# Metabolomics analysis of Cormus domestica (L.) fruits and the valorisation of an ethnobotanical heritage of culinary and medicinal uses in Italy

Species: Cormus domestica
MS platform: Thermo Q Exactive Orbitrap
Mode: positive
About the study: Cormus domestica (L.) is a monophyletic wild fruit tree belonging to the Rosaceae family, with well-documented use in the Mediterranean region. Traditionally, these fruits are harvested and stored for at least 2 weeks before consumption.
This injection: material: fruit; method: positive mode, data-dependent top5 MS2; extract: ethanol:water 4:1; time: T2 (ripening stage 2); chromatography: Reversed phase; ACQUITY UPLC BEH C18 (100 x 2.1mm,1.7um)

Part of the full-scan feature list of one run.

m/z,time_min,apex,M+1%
221.0653,3.22,6.8e5,-
139.0728,3.23,2.8e6,-
117.0909,3.23,2.4e6,-
229.1408,3.24,2.0e6,-
309.0943,3.24,1.5e6,15
383.0947,3.26,2.8e6,21
199.0604,3.26,1.4e6,-
511.1421,3.26,9.6e5,-
378.1393,3.26,7.8e5,-
506.1868,3.26,7.3e5,-
141.0885,3.27,2.2e6,-
137.0595,3.27,1.8e6,-
165.0545,3.27,1.7e6,-
280.9954,3.27,1.2e6,-
147.0439,3.27,1.1e6,-
101.0960,3.28,5.1e6,7
157.0834,3.28,4.9e6,6
140.0681,3.28,3.3e6,-
135.1014,3.28,1.6e6,-
259.1151,3.28,1.2e6,-
119.1066,3.30,3.0e6,-
269.0994,3.30,7.0e5,-
375.1260,3.31,8.1e5,-
162.9585,3.31,6.9e5,-
133.0647,3.32,4.6e6,8
115.0753,3.32,2.5e6,-
157.0859,3.32,2.3e6,-
271.1515,3.32,1.8e6,-
220.1542,3.32,1.4e6,-
335.1099,3.32,1.4e6,-
149.0596,3.32,1.4e6,-
241.1044,3.32,1.3e6,-
97.0647,3.32,1.1e6,-
357.1156,3.32,8.9e5,-
139.0752,3.32,8.1e5,-
130.9651,3.32,8.0e5,-
213.0522,3.32,7.3e5,-
236.1643,3.34,2.8e6,14
413.1416,3.34,1.9e6,18
387.1622,3.34,9.0e5,-
471.1471,3.35,1.6e6,24
466.1916,3.35,7.9e5,-
321.0579,3.36,9.2e5,-
347.2402,3.38,3.2e6,16
208.1905,3.38,2.2e6,10
247.0852,3.38,1.9e6,-
263.0576,3.38,1.3e6,-
262.0497,3.38,1.0e6,-
71.0490,3.38,1.0e6,-
271.0515,3.38,8.6e5,-
201.0885,3.38,7.0e5,-
229.1052,3.39,9.0e5,-
301.1257,3.40,7.0e6,12
117.0909,3.40,1.6e6,-
325.1855,3.40,1.1e6,16
83.0854,3.42,7.4e6,6
136.0732,3.42,3.5e6,-
141.0885,3.42,2.8e6,-
101.0960,3.42,2.7e6,-
151.0752,3.42,1.9e6,-
463.1782,3.42,1.5e6,25
127.0751,3.42,1.3e6,-
167.0674,3.42,7.7e5,-
347.1675,3.43,5.2e6,-
353.1204,3.43,3.7e6,16
145.0858,3.43,1.0e6,-
181.0469,3.43,9.9e5,-
185.0781,3.44,2.1e6,-
119.1065,3.44,1.0e6,-
261.1232,3.44,7.9e5,-
274.1645,3.44,7.2e5,-
181.0831,3.46,1.9e6,-
251.0888,3.46,1.4e6,-
165.0543,3.49,1.9e6,-
271.1514,3.49,1.1e6,-
179.0702,3.51,4.7e6,9
119.0490,3.51,2.3e6,-
155.0701,3.51,2.0e6,-
699.1895,3.51,1.1e6,-
423.0597,3.51,7.8e5,-
377.0632,3.51,7.6e5,-
439.0319,3.51,7.2e5,-
438.0241,3.51,7.1e5,-
213.0731,3.52,7.5e6,9
323.1100,3.52,5.6e6,16
345.1518,3.52,2.8e6,16
173.0810,3.52,2.7e6,-
318.1546,3.52,2.2e6,13
195.0988,3.52,1.2e6,-
191.0913,3.52,1.1e6,-
331.1725,3.52,7.1e5,-
305.0655,3.54,2.2e6,16
275.1100,3.54,1.7e6,-
467.1183,3.54,1.3e6,-
261.0603,3.54,1.1e6,-
304.1448,3.54,9.2e5,-
285.0944,3.54,8.3e5,-
261.1308,3.55,4.5e6,10
385.1467,3.55,3.1e6,16
171.0651,3.55,2.6e6,-
367.0998,3.55,2.5e6,22
345.1178,3.55,2.1e6,19
239.1487,3.55,2.0e6,-
193.0469,3.55,1.5e6,-
284.2067,3.55,1.4e6,-
229.1408,3.55,1.2e6,-
256.1753,3.55,6.8e5,-
257.0994,3.56,3.2e6,10
347.1312,3.56,8.4e5,-
195.0654,3.58,3.3e6,11
377.0841,3.58,2.0e6,-
353.1204,3.58,1.2e6,-
355.1024,3.58,6.7e5,-
541.1527,3.59,2.1e6,24
343.1363,3.59,1.2e6,-
348.1651,3.59,6.8e5,-
115.0389,3.60,3.9e6,-
141.0909,3.60,2.9e6,-
183.1019,3.60,2.3e6,-
301.1258,3.60,1.9e6,14
181.0831,3.60,1.8e6,-
201.1122,3.60,1.5e6,-
246.1699,3.60,1.5e6,-
225.0521,3.60,1.2e6,-
536.1972,3.60,1.1e6,23
177.0545,3.60,1.0e6,-
159.1015,3.60,7.9e5,-
332.1703,3.62,7.6e6,15
109.0648,3.62,3.7e6,8
187.0965,3.62,2.2e6,-
353.0995,3.62,2.1e6,15
123.0803,3.62,1.8e6,-
389.1780,3.62,1.2e6,-
133.0647,3.63,7.3e6,10
335.1100,3.63,4.4e6,17
330.1545,3.63,2.0e6,-
153.0546,3.63,1.8e6,-
209.1535,3.63,1.0e6,-
513.1578,3.63,9.8e5,24
325.1257,3.63,8.5e5,-
315.1074,3.63,7.8e5,-
149.0596,3.63,7.0e5,-
155.0702,3.64,5.1e6,-
190.1073,3.64,3.7e6,-
137.0596,3.64,2.6e6,-
427.1574,3.64,2.6e6,20
218.1386,3.64,2.4e6,-
273.1672,3.64,1.2e6,-
127.0753,3.66,4.9e6,7
383.1311,3.66,1.3e6,-
446.1782,3.66,1.1e6,44
357.2859,3.67,4.7e6,19
361.1103,3.67,1.3e6,-
379.2679,3.67,9.7e5,-
437.1419,3.67,9.0e5,-
416.2126,3.68,7.2e6,17
489.1002,3.68,3.6e6,20
145.0858,3.68,2.8e6,-
227.1251,3.68,2.6e6,-
309.0944,3.68,2.5e6,-
287.0549,3.68,2.0e6,-
107.0491,3.68,1.2e6,-
121.0283,3.68,7.5e5,-
304.1387,3.68,6.8e5,-
167.0676,3.70,2.7e6,-
251.0889,3.70,1.7e6,-
274.1648,3.70,7.7e5,-
353.0842,3.71,2.7e6,-
241.1043,3.71,6.9e5,-
433.1679,3.71,6.7e5,-
265.1522,3.72,3.0e6,13
229.1408,3.72,2.2e6,-
281.1471,3.72,1.9e6,-
259.1652,3.72,1.5e6,-
171.0652,3.72,1.5e6,-
283.1628,3.72,1.1e6,-
239.0888,3.72,1.1e6,-
165.0547,3.72,7.6e5,-
243.1702,3.74,4.9e6,11
297.1785,3.74,3.7e6,13
365.1206,3.74,2.0e6,-
347.1311,3.74,1.4e6,-
465.1942,3.74,1.2e6,-
185.1144,3.74,8.2e5,-
131.0490,3.74,7.5e5,-
379.0997,3.74,6.8e5,-
259.1152,3.75,6.5e6,-
323.0737,3.75,1.4e6,-
163.0752,3.75,1.2e6,-
254.1597,3.75,1.2e6,-
529.1527,3.75,1.0e6,-
294.1788,3.76,4.8e6,14
272.1968,3.76,2.6e6,13
123.0439,3.76,1.4e6,-
233.0782,3.76,1.1e6,-
256.1542,3.76,6.8e5,-
303.1414,3.78,6.9e6,11
115.0389,3.78,3.7e6,-
353.1205,3.78,3.2e6,16
195.0654,3.78,1.9e6,-
135.0439,3.78,1.2e6,-
348.1651,3.78,1.1e6,-
375.0685,3.78,1.1e6,-
331.1725,3.78,1.1e6,-
371.0974,3.78,8.5e5,-
343.1022,3.78,7.1e5,-
271.1515,3.78,7.0e5,-
181.0494,3.79,4.7e6,10
365.0842,3.79,4.6e6,17
387.1623,3.79,3.6e6,16
309.1308,3.79,9.5e5,-
206.1538,3.79,8.7e5,-
141.0885,3.81,6.5e6,-
83.0854,3.81,5.6e6,-
101.0960,3.81,1.7e6,-
431.1887,3.81,1.2e6,-
291.1802,3.81,7.6e5,-
179.0338,3.81,7.2e5,-
313.1621,3.82,4.1e6,15
183.0652,3.82,2.9e6,-
265.1045,3.82,1.7e6,-
197.1145,3.82,1.5e6,-
238.0709,3.82,1.5e6,-
346.1493,3.82,1.3e6,-
311.1464,3.82,1.2e6,-
413.0753,3.82,9.7e5,-
463.1572,3.82,9.5e5,-
329.1225,3.82,7.8e5,-
308.1580,3.82,6.8e5,-
217.0970,3.83,2.4e6,-
435.1835,3.83,2.1e6,23
443.1522,3.83,2.0e6,-
225.0730,3.83,2.0e6,-
269.1358,3.83,1.4e6,-
531.1683,3.83,1.3e6,-
248.1492,3.83,9.0e5,-
273.1307,3.83,6.8e5,-
195.0626,3.85,1.4e6,-
199.0574,3.85,7.2e5,-
317.1356,3.86,1.8e6,-
155.0701,3.86,1.3e6,-
173.0809,3.86,1.3e6,-
291.0474,3.86,8.1e5,-
269.0994,3.86,7.9e5,-
220.1542,3.87,6.7e6,9
361.1467,3.87,4.5e6,-
157.0859,3.87,4.4e6,-
115.0753,3.87,3.5e6,-
469.1315,3.87,3.1e6,21
271.1151,3.87,2.3e6,-
571.1632,3.87,1.7e6,-
305.0655,3.87,1.5e6,-
97.0647,3.87,1.2e6,-
213.0522,3.87,1.2e6,-
153.1273,3.87,1.0e6,-
123.0439,3.87,9.9e5,-
413.1416,3.87,9.5e5,-
135.1167,3.87,6.9e5,-
192.1229,3.87,6.7e5,-
391.0997,3.89,5.8e6,18
362.1440,3.89,5.5e6,17
143.0338,3.89,2.6e6,-
209.1535,3.89,2.0e6,-
359.1675,3.89,1.9e6,-
373.1831,3.89,1.3e6,-
168.0654,3.89,1.1e6,-
211.0938,3.90,6.5e6,10
235.0939,3.90,4.7e6,-
115.0389,3.90,3.9e6,-
213.1121,3.90,3.7e6,-
258.1699,3.90,3.3e6,-
281.1359,3.90,2.8e6,13
185.1174,3.90,2.1e6,-
203.1276,3.90,1.4e6,-
206.1386,3.90,1.4e6,-
149.0232,3.90,1.1e6,-
169.0468,3.90,1.0e6,-
234.1699,3.90,9.6e5,-
189.1120,3.90,8.9e5,-
315.1413,3.90,7.8e5,-
225.1095,3.91,6.4e6,11
250.1800,3.91,3.8e6,19
257.0993,3.91,2.1e6,-
167.1065,3.91,2.0e6,-
299.1464,3.91,1.2e6,-
121.0647,3.93,1.1e6,-
543.1683,3.93,1.0e6,-
209.1144,3.93,8.7e5,-
263.1488,3.93,8.1e5,-
207.0625,3.93,7.1e5,-
227.1277,3.94,4.2e6,-
290.1961,3.94,3.2e6,-
253.1044,3.94,1.6e6,-
285.1308,3.94,1.6e6,-
301.1258,3.94,1.2e6,-
288.1804,3.94,8.4e5,-
146.1538,3.94,7.8e5,-
281.1472,3.95,1.7e6,-
295.1152,3.95,1.5e6,-
290.1598,3.95,1.3e6,-
318.1910,3.95,1.1e6,-
393.0580,3.95,1.1e6,-
304.2118,3.95,1.0e6,-
485.1626,3.95,9.7e5,-
260.1492,3.95,7.5e5,-
239.1250,3.95,7.0e5,-
353.0865,3.97,4.7e6,18
362.1807,3.97,4.5e6,-
196.0943,3.97,3.8e6,-
181.0494,3.97,3.1e6,-
135.0439,3.97,2.8e6,-
375.0685,3.97,2.4e6,19
183.1016,3.97,1.9e6,-
125.0596,3.97,1.7e6,-
365.0840,3.97,1.6e6,-
333.1155,3.97,1.5e6,-
165.0909,3.97,1.5e6,-
439.0546,3.97,1.3e6,-
174.1123,3.97,1.2e6,-
139.1116,3.97,1.2e6,-
241.1043,3.97,1.1e6,-
360.1285,3.97,1.1e6,-
156.1018,3.97,1.1e6,-
455.0268,3.97,9.7e5,-
327.1413,3.97,9.3e5,-
371.0975,3.97,9.2e5,-
197.1142,3.97,8.6e5,-
283.1151,3.97,8.4e5,-
385.1128,3.97,8.1e5,-
463.0209,3.97,7.7e5,-
454.0188,3.97,7.3e5,-
267.0839,3.97,6.9e5,-
387.1623,3.98,4.4e6,19
239.0888,3.98,2.6e6,-
357.1517,3.98,1.8e6,-
365.0634,3.98,1.6e6,-
234.1334,3.98,7.3e5,-
369.1155,3.99,4.3e6,-
165.0546,3.99,4.2e6,-
347.1336,3.99,3.9e6,-
147.0439,3.99,3.5e6,-
323.1100,3.99,2.8e6,-
179.0702,3.99,2.7e6,-
319.1363,3.99,1.4e6,-
551.2308,3.99,9.3e5,-
153.0545,3.99,8.4e5,-
289.0705,3.99,8.2e5,-
305.1570,4.01,4.5e6,12
496.1214,4.01,2.5e6,-
300.2017,4.01,2.2e6,-
283.1751,4.01,1.4e6,-
433.1679,4.01,1.2e6,-
328.2329,4.01,7.9e5,-
314.1808,4.01,6.9e5,-
361.1832,4.01,6.7e5,-
290.1962,4.02,4.2e6,-
248.5599,4.02,2.7e6,-
281.0995,4.02,2.4e6,-
262.1648,4.02,2.2e6,11
245.1382,4.02,2.0e6,-
124.0756,4.02,1.6e6,-
199.0574,4.02,1.3e6,-
411.1860,4.02,7.9e5,-
365.1205,4.04,3.9e6,-
163.0752,4.04,2.5e6,-
131.0490,4.04,1.8e6,-
325.1130,4.04,1.3e6,-
360.1649,4.04,1.3e6,-
214.0856,4.05,6.0e6,17
395.1310,4.05,5.0e6,-
371.1675,4.05,2.0e6,-
471.1262,4.05,1.9e6,-
253.0946,4.05,1.4e6,-
188.0705,4.05,1.2e6,-
156.0807,4.05,1.0e6,-
232.1101,4.05,9.6e5,-
159.0997,4.05,8.7e5,-
130.0649,4.05,8.1e5,-
195.0652,4.06,4.6e6,-
271.1514,4.06,3.0e6,-
453.1001,4.06,2.7e6,-
357.1178,4.06,1.9e6,-
195.0988,4.06,1.7e6,-
273.1670,4.06,1.5e6,-
448.1447,4.06,1.3e6,-
317.1206,4.06,1.2e6,-
325.0918,4.06,8.6e5,-
299.1465,4.06,8.5e5,-
347.1677,4.06,8.1e5,-
279.0839,4.06,7.3e5,-
177.1120,4.08,7.5e6,-
113.0596,4.08,6.6e6,-
131.0702,4.08,5.7e6,-
409.1103,4.08,5.0e6,19
307.0924,4.08,3.8e6,-
225.0756,4.08,3.5e6,-
207.0652,4.08,2.5e6,-
222.1698,4.08,1.5e6,-
85.0647,4.08,1.5e6,-
404.1549,4.08,1.4e6,-
